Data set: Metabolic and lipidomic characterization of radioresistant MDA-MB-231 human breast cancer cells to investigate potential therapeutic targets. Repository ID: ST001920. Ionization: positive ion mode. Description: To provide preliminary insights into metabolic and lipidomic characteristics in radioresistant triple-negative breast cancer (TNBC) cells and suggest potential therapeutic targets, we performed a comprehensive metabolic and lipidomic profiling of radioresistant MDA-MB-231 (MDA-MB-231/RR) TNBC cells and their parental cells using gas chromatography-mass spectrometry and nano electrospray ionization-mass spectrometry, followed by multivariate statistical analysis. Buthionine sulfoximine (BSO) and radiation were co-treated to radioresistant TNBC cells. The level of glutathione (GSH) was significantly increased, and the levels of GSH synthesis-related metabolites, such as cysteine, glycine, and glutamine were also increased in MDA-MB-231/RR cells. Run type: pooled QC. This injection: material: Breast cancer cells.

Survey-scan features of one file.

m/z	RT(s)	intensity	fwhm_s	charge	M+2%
690.3	112	1.8e4	4	-	-
632.6	112	1.7e4	2	-	-
1009.3	112	3.6e4	4	-	-
721.6	112	2.2e4	2	1	-
776.6	112	2.1e4	2	-	-
770.5	112	1.9e4	4	-	-
592.8	112	3.1e4	10	-	-
592.3	112	2.9e4	4	-	-
833.7	112	2.3e4	2	-	-
598.5	112	2.1e4	7	-	-
795.0	112	1.9e4	3	-	-
748.3	112	1.9e4	4	-	-
596.5	112	1.8e4	4	-	-
532.2	112	3.6e4	9	-	-
895.7	112	3.2e4	6	-	-
815.9	112	2.9e4	14	-	-
824.1	112	2.6e4	2	-	-
824.7	112	2.3e4	10	-	-
611.8	112	2.1e4	3	-	-
585.2	112	2.1e4	4	1	-
687.0	112	1.8e4	9	-	-
597.9	112	1.7e4	5	-	-
1044.0	112	2.1e4	3	-	-
795.6	112	1.9e4	4	-	-
669.2	112	1.9e4	4	-	-
821.5	112	2.4e4	3	-	-
986.4	112	2.3e4	2	1	-
685.2	112	2.1e4	5	-	-
684.3	112	2.0e4	2	-	-
623.0	112	2.0e4	1	-	-
986.1	112	2.0e4	4	1	-
480.6	112	1.9e4	5	-	-
564.2	112	2.8e4	4	-	-
608.1	112	2.5e4	3	-	-
703.4	112	2.4e4	6	-	-
834.7	112	2.3e4	11	-	-
1037.9	112	2.2e4	6	-	-
749.2	112	2.1e4	3	-	-
565.0	112	2.0e4	8	-	-
504.6	112	1.9e4	5	-	-
1071.8	112	1.8e4	4	-	-
616.5	112	1.8e4	4	-	-
763.4	112	1.7e4	11	-	-
810.5	112	2.8e4	3	-	-
763.0	112	2.4e4	3	-	-
522.9	112	2.3e4	3	-	-
1033.7	112	2.1e4	3	-	-
910.2	112	1.9e4	2	-	-
600.8	112	1.9e4	2	-	-
508.7	112	3.2e4	3	-	-
522.5	112	2.1e4	7	-	-
983.5	112	2.0e4	1	-	-
623.2	112	1.8e4	8	-	-
579.4	113	2.8e4	5	-	-
777.2	113	2.6e4	3	1	-
522.2	113	2.2e4	3	-	-
641.0	113	2.0e4	6	-	-
703.2	113	1.8e4	1	-	-
625.6	113	1.8e4	5	-	-
783.0	113	1.8e4	2	-	-
762.5	113	3.5e4	4	-	-
1010.1	113	3.3e4	3	-	-
750.3	113	2.1e4	7	-	-
630.5	113	1.9e4	1	-	-
624.1	113	1.8e4	7	-	-
1168.2	113	1.8e4	3	-	-
836.0	113	1.7e4	17	-	-
641.8	113	1.7e4	3	-	-
703.7	113	2.7e4	2	1	-
1042.4	113	1.8e4	4	-	-
794.8	113	1.8e4	3	-	-
632.3	113	1.8e4	1	-	-
684.1	113	2.9e4	2	-	-
504.7	113	2.0e4	1	-	-
826.5	113	1.9e4	3	-	-
825.7	113	1.9e4	9	-	-
537.1	113	1.8e4	7	-	-
578.6	113	3.5e4	8	-	-
612.8	113	2.4e4	8	-	-
792.4	113	2.1e4	8	-	-
730.5	113	2.0e4	7	1	-
797.8	113	2.0e4	4	-	-
1037.6	113	1.9e4	2	-	-
625.1	113	1.9e4	4	-	-
783.2	113	1.8e4	6	-	-
1009.8	113	2.9e4	3	-	-
817.5	113	2.2e4	1	-	-
620.9	113	1.9e4	1	-	-
1169.4	113	1.9e4	5	-	-
642.2	113	2.0e4	6	-	-
833.8	113	1.9e4	1	-	-
814.1	113	1.8e4	2	-	-
827.2	113	1.7e4	2	-	-
1015.4	113	1.7e4	1	-	-
718.4	113	3.2e4	8	-	-
593.0	113	3.0e4	5	-	-
773.7	113	2.2e4	2	-	-
809.0	113	1.7e4	2	-	-
592.5	113	1.7e4	1	-	-
820.9	114	2.6e4	3	-	-
